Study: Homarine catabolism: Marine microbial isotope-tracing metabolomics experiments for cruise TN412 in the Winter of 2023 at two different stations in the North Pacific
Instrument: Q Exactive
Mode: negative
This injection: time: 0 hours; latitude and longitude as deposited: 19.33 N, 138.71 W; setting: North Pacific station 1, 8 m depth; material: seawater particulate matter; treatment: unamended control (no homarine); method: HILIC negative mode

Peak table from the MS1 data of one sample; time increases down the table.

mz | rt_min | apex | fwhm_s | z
68.013 | 19.75 | 1.2e5 | 12 | -
162.959 | 19.75 | 8.1e4 | 43 | -
136.051 | 19.75 | 7.9e4 | 7 | -
163.062 | 19.75 | 7.5e4 | 11 | -
81.045 | 19.75 | 7.1e4 | 12 | -
148.051 | 19.75 | 6.9e4 | 9 | -
93.008 | 19.75 | 4.8e4 | 14 | -
95.024 | 19.75 | 4.6e4 | 9 | -
150.067 | 19.75 | 4.5e4 | 9 | -
162.067 | 19.75 | 4.0e4 | 6 | -
78.958 | 19.75 | 3.8e4 | 15 | -
123.055 | 19.75 | 3.7e4 | 14 | -
108.019 | 19.75 | 2.6e4 | 7 | -
93.017 | 19.75 | 2.6e4 | 12 | -
82.029 | 19.76 | 7.5e4 | 9 | -
145.051 | 19.76 | 7.2e4 | 11 | -
122.035 | 19.76 | 6.8e4 | 4 | -
82.040 | 19.76 | 5.8e4 | 7 | -
158.934 | 19.76 | 4.2e4 | 8 | -
157.012 | 19.76 | 3.9e4 | 10 | -
97.040 | 19.76 | 3.6e4 | 7 | -
165.040 | 19.76 | 2.3e4 | 6 | -
107.035 | 19.78 | 2.1e5 | 7 | -
98.966 | 19.78 | 7.1e4 | 27 | -
260.937 | 19.78 | 5.6e4 | 56 | -
171.067 | 19.78 | 4.8e4 | 5 | -
61.005 | 19.80 | 6.5e4 | 19 | -
107.043 | 19.80 | 4.5e4 | 6 | -
226.910 | 19.81 | 3.1e4 | 7 | -
100.985 | 19.83 | 1.4e5 | 256 | -
283.629 | 19.83 | 3.7e4 | 20 | -
123.901 | 19.86 | 4.4e4 | 85 | -
234.945 | 19.89 | 4.4e4 | 72 | -
212.975 | 19.89 | 3.2e4 | 11 | -
91.039 | 19.89 | 2.7e4 | 7 | -
158.934 | 19.89 | 2.6e4 | 7 | -
146.024 | 19.91 | 4.0e4 | 39 | -
294.912 | 19.91 | 3.6e4 | 10 | -
130.040 | 19.91 | 2.8e4 | 8 | -
284.268 | 19.92 | 3.9e4 | 12 | -
80.011 | 19.92 | 3.5e4 | 27 | -
82.029 | 19.94 | 2.7e4 | 5 | -
120.056 | 19.95 | 4.1e4 | 11 | -
105.045 | 19.95 | 3.8e4 | 18 | -
118.040 | 19.95 | 3.7e4 | 8 | -
122.035 | 19.95 | 3.3e4 | 6 | -
61.027 | 19.97 | 7.6e4 | 32 | -
314.886 | 19.97 | 3.6e4 | 7 | -
294.924 | 19.97 | 3.1e4 | 14 | -
180.958 | 19.97 | 3.0e4 | 33 | -
199.170 | 20.00 | 4.9e4 | 196 | -
268.921 | 20.02 | 2.6e4 | 7 | -
61.004 | 20.03 | 6.9e4 | 14 | -
190.943 | 20.03 | 3.8e4 | 58 | -
272.942 | 20.03 | 2.8e4 | 8 | -
61.017 | 20.05 | 1.3e5 | 8 | -
136.961 | 20.05 | 2.9e4 | 16 | -
144.975 | 20.05 | 2.8e4 | 9 | -
112.985 | 20.06 | 7.7e4 | 32 | -
169.098 | 20.06 | 5.1e4 | 17 | -
214.081 | 20.08 | 1.5e5 | 18 | -
354.879 | 20.09 | 3.1e4 | 6 | -
314.886 | 20.11 | 3.9e4 | 15 | -
136.948 | 20.11 | 3.6e4 | 21 | -
90.009 | 20.13 | 4.3e4 | 11 | -
150.067 | 20.13 | 2.8e4 | 14 | -
145.051 | 20.14 | 5.0e4 | 17 | -
234.957 | 20.14 | 5.0e4 | 37 | -
148.051 | 20.14 | 4.7e4 | 7 | -
118.040 | 20.14 | 3.6e4 | 8 | -
82.040 | 20.14 | 3.4e4 | 10 | -
109.040 | 20.16 | 1.5e5 | 6 | -
276.902 | 20.16 | 4.4e4 | 8 | -
151.039 | 20.16 | 3.0e4 | 6 | -
163.062 | 20.17 | 3.6e4 | 8 | -
157.012 | 20.17 | 3.4e4 | 9 | -
180.958 | 20.17 | 2.5e4 | 8 | -
165.019 | 20.19 | 3.3e4 | 8 | -
112.998 | 20.20 | 2.5e4 | 5 | -
214.080 | 20.22 | 1.6e5 | 41 | -
256.236 | 20.22 | 5.8e4 | 140 | -
276.913 | 20.22 | 2.7e4 | 9 | -
228.932 | 20.23 | 3.5e4 | 16 | -
178.975 | 20.23 | 3.0e4 | 11 | -
228.940 | 20.25 | 4.7e4 | 32 | -
114.935 | 20.25 | 2.8e4 | 7 | -
80.916 | 20.27 | 4.5e4 | 122 | -
300.980 | 20.30 | 6.0e4 | 89 | -
284.268 | 20.30 | 3.1e4 | 15 | -
157.012 | 20.33 | 3.7e4 | 9 | -
109.040 | 20.34 | 2.0e5 | 7 | -
148.051 | 20.34 | 7.1e4 | 9 | -
121.051 | 20.34 | 4.8e4 | 6 | -
111.019 | 20.34 | 4.1e4 | 9 | -
171.066 | 20.34 | 3.1e4 | 10 | -
135.035 | 20.34 | 2.1e4 | 8 | -
222.915 | 20.36 | 5.3e4 | 91 | -
71.013 | 20.36 | 5.2e4 | 59 | -
143.071 | 20.38 | 4.3e4 | 47 | -
337.906 | 20.39 | 5.2e4 | 80 | -
166.957 | 20.41 | 4.0e4 | 32 | -
78.918 | 20.44 | 2.9e4 | 14 | -
314.911 | 20.45 | 3.4e4 | 13 | -
61.027 | 20.47 | 8.2e4 | 22 | -
118.040 | 20.47 | 4.0e4 | 5 | -
121.040 | 20.47 | 3.6e4 | 9 | -
91.029 | 20.48 | 1.6e5 | 6 | -
132.056 | 20.48 | 1.4e5 | 6 | -
145.051 | 20.48 | 1.0e5 | 8 | -
136.051 | 20.48 | 8.0e4 | 8 | -
105.045 | 20.48 | 6.8e4 | 7 | -
163.062 | 20.48 | 6.7e4 | 6 | -
122.035 | 20.48 | 6.3e4 | 5 | -
110.035 | 20.48 | 6.0e4 | 13 | -
120.056 | 20.48 | 4.8e4 | 5 | -
93.008 | 20.48 | 3.9e4 | 33 | -
133.051 | 20.48 | 3.2e4 | 9 | -
96.008 | 20.48 | 3.1e4 | 8 | -
92.024 | 20.50 | 1.6e5 | 8 | -
68.013 | 20.50 | 1.5e5 | 7 | -
82.029 | 20.50 | 1.5e5 | 7 | -
134.035 | 20.50 | 8.9e4 | 5 | -
81.045 | 20.50 | 7.9e4 | 8 | -
86.024 | 20.50 | 6.5e4 | 18 | -
123.055 | 20.50 | 5.2e4 | 10 | -
61.036 | 20.52 | 9.1e4 | 15 | -
102.055 | 20.52 | 3.5e4 | 6 | -
92.049 | 20.53 | 1.1e5 | 69 | -
228.070 | 20.55 | 4.2e4 | 40 | -
151.039 | 20.56 | 3.0e4 | 24 | -
148.025 | 20.58 | 2.8e4 | 8 | -
266.929 | 20.61 | 5.6e4 | 46 | -
78.918 | 20.61 | 2.7e4 | 6 | -
214.081 | 20.63 | 1.5e5 | 10 | -
283.630 | 20.64 | 3.8e4 | 12 | -
143.071 | 20.64 | 2.8e4 | 9 | -
276.901 | 20.66 | 3.2e4 | 5 | -
76.981 | 20.67 | 3.7e4 | 25 | -
109.040 | 20.69 | 2.1e5 | 4 | -
107.035 | 20.69 | 1.4e5 | 10 | -
68.013 | 20.69 | 1.3e5 | 5 | -
92.024 | 20.69 | 6.7e4 | 9 | -
80.011 | 20.69 | 3.8e4 | 17 | -
165.040 | 20.70 | 3.5e4 | 7 | -
61.027 | 20.72 | 7.1e4 | 11 | -
114.935 | 20.72 | 2.6e4 | 8 | -
146.024 | 20.73 | 4.8e4 | 34 | -
121.051 | 20.77 | 5.5e4 | 10 | -
284.268 | 20.77 | 3.4e4 | 18 | -
200.912 | 20.77 | 2.5e4 | 7 | -
157.086 | 20.78 | 3.9e4 | 7 | -
178.975 | 20.80 | 3.0e4 | 16 | -
90.009 | 20.81 | 5.5e4 | 17 | -
74.024 | 20.83 | 4.1e4 | 13 | -
95.979 | 20.84 | 3.6e4 | 7 | -
82.960 | 20.84 | 3.3e4 | 10 | -
112.998 | 20.84 | 2.4e4 | 17 | -
114.935 | 20.86 | 3.2e4 | 8 | -
61.004 | 20.87 | 6.4e4 | 9 | -
71.013 | 20.87 | 4.7e4 | 44 | -
200.911 | 20.91 | 4.6e4 | 21 | -
120.988 | 20.91 | 3.9e4 | 36 | -
212.877 | 20.91 | 3.7e4 | 24 | -
111.936 | 20.91 | 3.0e4 | 22 | -
212.975 | 20.92 | 4.2e4 | 26 | -
198.966 | 20.92 | 4.1e4 | 101 | -
211.277 | 20.92 | 4.0e4 | 30 | -
214.080 | 20.94 | 1.7e5 | 55 | -
234.945 | 20.94 | 3.6e4 | 28 | -
135.035 | 20.94 | 2.5e4 | 10 | -
76.981 | 20.97 | 2.9e4 | 9 | -
61.004 | 20.98 | 4.5e4 | 7 | -
68.013 | 21.00 | 5.5e4 | 10 | -
228.070 | 21.00 | 5.2e4 | 15 | -
237.124 | 21.00 | 4.6e4 | 25 | -
92.024 | 21.00 | 4.5e4 | 13 | -
123.901 | 21.00 | 4.1e4 | 29 | -
122.035 | 21.03 | 3.9e4 | 14 | -
190.943 | 21.03 | 3.4e4 | 21 | -
124.022 | 21.03 | 3.0e4 | 9 | -
61.027 | 21.05 | 6.3e4 | 25 | -
96.996 | 21.05 | 5.1e4 | 38 | -
169.098 | 21.05 | 5.1e4 | 61 | -
199.170 | 21.06 | 4.1e4 | 27 | -
212.018 | 21.08 | 4.7e4 | 36 | -
284.268 | 21.08 | 3.8e4 | 8 | -
82.029 | 21.11 | 3.8e4 | 22 | -
101.060 | 21.12 | 1.4e5 | 109 | -
146.024 | 21.12 | 5.3e4 | 12 | -
283.629 | 21.12 | 4.2e4 | 7 | -
314.911 | 21.14 | 4.0e4 | 16 | -
87.019 | 21.14 | 3.4e4 | 18 | -
99.925 | 21.14 | 2.7e4 | 9 | -
212.877 | 21.15 | 3.1e4 | 10 | -
113.023 | 21.17 | 2.0e4 | 7 | -
228.070 | 21.19 | 4.5e4 | 7 | -
93.008 | 21.20 | 3.4e4 | 9 | -
78.918 | 21.20 | 3.1e4 | 7 | -
61.027 | 21.28 | 7.0e4 | 15 | -
95.979 | 21.28 | 3.8e4 | 15 | -
139.937 | 21.30 | 6.9e4 | 96 | -
266.929 | 21.30 | 5.1e4 | 26 | -
143.071 | 21.30 | 3.6e4 | 11 | -
211.277 | 21.31 | 4.0e4 | 20 | -
136.948 | 21.34 | 4.8e4 | 88 | -
80.916 | 21.34 | 3.0e4 | 9 | -
95.024 | 21.34 | 2.7e4 | 9 | -
113.023 | 21.34 | 2.3e4 | 4 | -
283.629 | 21.36 | 3.8e4 | 22 | -
136.961 | 21.36 | 3.5e4 | 15 | -
96.008 | 21.37 | 3.2e4 | 9 | -
111.936 | 21.39 | 5.2e4 | 37 | -
61.115 | 21.42 | 1.9e5 | 17 | -
214.080 | 21.42 | 1.5e5 | 25 | -
61.027 | 21.42 | 6.6e4 | 9 | -
228.070 | 21.42 | 5.0e4 | 22 | -
212.877 | 21.42 | 4.0e4 | 11 | -
76.981 | 21.42 | 3.2e4 | 14 | -
92.024 | 21.44 | 4.0e4 | 7 | -
114.935 | 21.44 | 2.6e4 | 13 | -
120.988 | 21.45 | 4.2e4 | 51 | -
61.017 | 21.47 | 1.3e5 | 6 | -
199.170 | 21.47 | 4.0e4 | 18 | -
337.906 | 21.50 | 4.1e4 | 47 | -
96.969 | 21.53 | 1.2e5 | 20 | -
131.035 | 21.54 | 4.0e4 | 10 | -
105.045 | 21.54 | 3.2e4 | 16 | -
212.975 | 21.56 | 4.1e4 | 22 | -
226.908 | 21.56 | 3.3e4 | 15 | -
82.960 | 21.58 | 3.0e4 | 12 | -
103.039 | 21.59 | 2.9e4 | 8 | -
61.027 | 21.61 | 6.5e4 | 7 | -
120.056 | 21.61 | 4.4e4 | 19 | -
122.035 | 21.61 | 4.3e4 | 11 | -
148.051 | 21.61 | 4.2e4 | 19 | -
130.040 | 21.61 | 4.2e4 | 8 | -
93.008 | 21.61 | 4.2e4 | 13 | -
90.009 | 21.64 | 3.9e4 | 13 | -
65.997 | 21.64 | 3.7e4 | 8 | -
71.013 | 21.65 | 4.5e4 | 21 | -
238.892 | 21.65 | 3.9e4 | 18 | -
237.124 | 21.65 | 3.9e4 | 21 | -
81.045 | 21.67 | 3.6e4 | 20 | -
211.277 | 21.67 | 2.5e4 | 5 | -
78.918 | 21.69 | 2.9e4 | 10 | -
109.040 | 21.70 | 1.7e5 | 17 | -
86.024 | 21.70 | 6.0e4 | 13 | -
163.062 | 21.70 | 4.6e4 | 7 | -
82.029 | 21.70 | 4.5e4 | 8 | -
110.035 | 21.70 | 3.7e4 | 17 | -
200.911 | 21.70 | 2.9e4 | 8 | -
107.035 | 21.72 | 1.1e5 | 7 | -
95.024 | 21.72 | 5.2e4 | 22 | -
74.024 | 21.72 | 4.9e4 | 49 | -
121.051 | 21.72 | 3.8e4 | 7 | -
141.001 | 21.73 | 1.0e5 | 110 | -
102.055 | 21.73 | 4.8e4 | 47 | -
61.027 | 21.75 | 9.5e4 | 5 | -
61.017 | 21.76 | 1.6e5 | 21 | -
134.035 | 21.76 | 4.0e4 | 13 | -
61.004 | 21.78 | 6.8e4 | 29 | -
61.036 | 21.81 | 9.9e4 | 40 | -
136.961 | 21.81 | 4.2e4 | 6 | -
186.933 | 21.83 | 1.1e5 | 159 | -
314.911 | 21.83 | 4.9e4 | 12 | -
166.957 | 21.83 | 3.6e4 | 18 | -
124.071 | 21.83 | 2.8e4 | 11 | -
82.960 | 21.84 | 2.9e4 | 7 | -
114.935 | 21.84 | 2.6e4 | 8 | -
212.132 | 21.87 | 5.6e4 | 36 | -
256.236 | 21.87 | 5.0e4 | 26 | -
188.939 | 21.89 | 4.8e4 | 28 | -
283.629 | 21.89 | 4.4e4 | 21 | -
102.055 | 21.89 | 4.0e4 | 22 | -
123.055 | 21.89 | 3.9e4 | 7 | -
117.928 | 21.89 | 3.5e4 | 6 | -
78.958 | 21.89 | 2.9e4 | 6 | -
68.013 | 21.90 | 1.0e5 | 13 | -
141.000 | 21.92 | 1.1e5 | 4 | -
98.966 | 21.92 | 5.0e4 | 84 | -
136.051 | 21.92 | 4.5e4 | 34 | -
107.024 | 21.92 | 3.4e4 | 7 | -
226.908 | 21.92 | 3.3e4 | 6 | -
214.080 | 21.93 | 1.9e5 | 24 | -
140.965 | 21.93 | 3.3e4 | 13 | -
107.035 | 21.95 | 1.4e5 | 10 | -
132.056 | 21.95 | 1.1e5 | 8 | -
122.035 | 21.95 | 6.1e4 | 14 | -
163.062 | 21.95 | 5.9e4 | 10 | -
145.051 | 21.95 | 5.8e4 | 7 | -
105.045 | 21.95 | 5.1e4 | 9 | -
148.051 | 21.95 | 4.9e4 | 16 | -
157.086 | 21.95 | 3.7e4 | 11 | -
292.917 | 21.97 | 5.6e4 | 23 | -
141.001 | 21.98 | 1.0e5 | 62 | -
212.017 | 21.98 | 6.0e4 | 125 | -
228.070 | 21.98 | 4.2e4 | 32 | -
178.975 | 21.98 | 4.2e4 | 15 | -
124.071 | 21.98 | 2.5e4 | 6 | -
154.959 | 22.00 | 2.2e5 | 405 | -
136.948 | 22.00 | 4.4e4 | 73 | -
169.098 | 22.00 | 4.2e4 | 25 | -
110.035 | 22.00 | 3.7e4 | 8 | -
61.027 | 22.01 | 7.7e4 | 14 | -
328.925 | 22.01 | 4.3e4 | 22 | -
238.891 | 22.01 | 2.8e4 | 5 | -
266.929 | 22.04 | 5.5e4 | 18 | -
212.877 | 22.04 | 4.1e4 | 39 | -
284.268 | 22.04 | 4.1e4 | 4 | -
71.013 | 22.06 | 4.6e4 | 31 | -
214.080 | 22.07 | 1.8e5 | 34 | -
148.025 | 22.07 | 3.1e4 | 12 | -
212.133 | 22.09 | 5.5e4 | 22 | -
143.071 | 22.09 | 5.0e4 | 34 | -
268.933 | 22.09 | 3.7e4 | 30 | -
136.961 | 22.09 | 3.6e4 | 10 | -
95.979 | 22.09 | 3.6e4 | 16 | -
87.019 | 22.09 | 2.9e4 | 7 | -
76.981 | 22.11 | 2.8e4 | 18 | -
256.236 | 22.14 | 5.7e4 | 17 | -
157.011 | 22.14 | 3.8e4 | 26 | -
122.035 | 22.15 | 8.8e4 | 9 | -
134.035 | 22.15 | 6.9e4 | 9 | -
145.051 | 22.15 | 5.6e4 | 9 | -
90.009 | 22.15 | 4.1e4 | 6 | -
111.019 | 22.15 | 3.2e4 | 10 | -
129.091 | 22.18 | 1.0e5 | 104 | -
118.040 | 22.18 | 3.2e4 | 7 | -
276.901 | 22.18 | 2.7e4 | 9 | -
226.909 | 22.22 | 3.8e4 | 29 | -
151.039 | 22.22 | 3.7e4 | 12 | -
249.970 | 22.22 | 3.7e4 | 23 | -
61.027 | 22.23 | 7.7e4 | 24 | -
121.051 | 22.25 | 5.0e4 | 10 | -
130.040 | 22.25 | 4.1e4 | 9 | -
328.925 | 22.25 | 4.0e4 | 13 | -
198.966 | 22.25 | 3.1e4 | 36 | -
107.035 | 22.26 | 1.9e5 | 11 | -
132.056 | 22.26 | 1.2e5 | 7 | -
136.051 | 22.26 | 8.2e4 | 10 | -
82.029 | 22.26 | 7.3e4 | 6 | -
148.051 | 22.26 | 6.6e4 | 4 | -
163.062 | 22.26 | 4.7e4 | 8 | -
110.035 | 22.26 | 4.6e4 | 9 | -
166.957 | 22.26 | 4.4e4 | 16 | -
178.975 | 22.26 | 4.1e4 | 7 | -
284.268 | 22.28 | 4.4e4 | 7 | -
82.960 | 22.28 | 3.1e4 | 13 | -
61.004 | 22.31 | 7.0e4 | 18 | -
234.945 | 22.31 | 4.6e4 | 7 | -
144.975 | 22.31 | 2.8e4 | 11 | -
214.081 | 22.37 | 1.5e5 | 20 | -
117.928 | 22.39 | 3.7e4 | 12 | -
237.124 | 22.40 | 3.8e4 | 37 | -
61.011 | 22.42 | 3.7e4 | 10 | -
133.032 | 22.42 | 2.2e4 | 5 | -
166.957 | 22.43 | 5.4e4 | 6 | -
178.975 | 22.43 | 3.4e4 | 9 | -
276.901 | 22.45 | 2.5e4 | 6 | -
61.002 | 22.47 | 1.7e5 | 6 | -
188.939 | 22.47 | 5.9e4 | 28 | -
71.013 | 22.47 | 4.1e4 | 25 | -
300.980 | 22.47 | 4.0e4 | 29 | -
94.029 | 22.50 | 3.4e4 | 15 | -
145.051 | 22.51 | 8.2e4 | 8 | -
108.019 | 22.51 | 4.5e4 | 7 | -
92.024 | 22.53 | 1.1e5 | 7 | -
148.051 | 22.53 | 1.1e5 | 7 | -
136.051 | 22.53 | 8.9e4 | 7 | -
90.009 | 22.53 | 8.5e4 | 6 | -
163.062 | 22.53 | 8.0e4 | 17 | -
105.045 | 22.53 | 7.9e4 | 8 | -
107.024 | 22.53 | 7.5e4 | 8 | -
120.056 | 22.53 | 6.8e4 | 15 | -
134.035 | 22.53 | 6.7e4 | 7 | -
130.040 | 22.53 | 6.2e4 | 8 | -
171.067 | 22.53 | 5.9e4 | 8 | -
97.040 | 22.53 | 5.6e4 | 7 | -
124.051 | 22.53 | 5.1e4 | 5 | -
157.051 | 22.53 | 5.0e4 | 7 | -
123.055 | 22.53 | 4.3e4 | 7 | -
150.066 | 22.53 | 4.2e4 | 12 | -
121.051 | 22.53 | 4.2e4 | 11 | -
118.040 | 22.53 | 4.0e4 | 10 | -
82.040 | 22.53 | 3.8e4 | 7 | -
118.941 | 22.53 | 3.3e4 | 13 | -
133.051 | 22.53 | 3.2e4 | 9 | -
151.039 | 22.53 | 2.7e4 | 6 | -
107.035 | 22.56 | 1.8e5 | 7 | -
91.029 | 22.56 | 1.7e5 | 15 | -
68.013 | 22.56 | 1.5e5 | 7 | -
82.029 | 22.56 | 7.3e4 | 8 | -
110.035 | 22.56 | 5.6e4 | 7 | -
66.009 | 22.56 | 5.4e4 | 7 | -
61.027 | 22.57 | 6.7e4 | 9 | -
283.629 | 22.57 | 3.9e4 | 10 | -
208.953 | 22.57 | 3.6e4 | 17 | -
249.970 | 22.59 | 4.1e4 | 18 | -
284.268 | 22.59 | 3.5e4 | 11 | -
114.935 | 22.59 | 3.3e4 | 5 | -
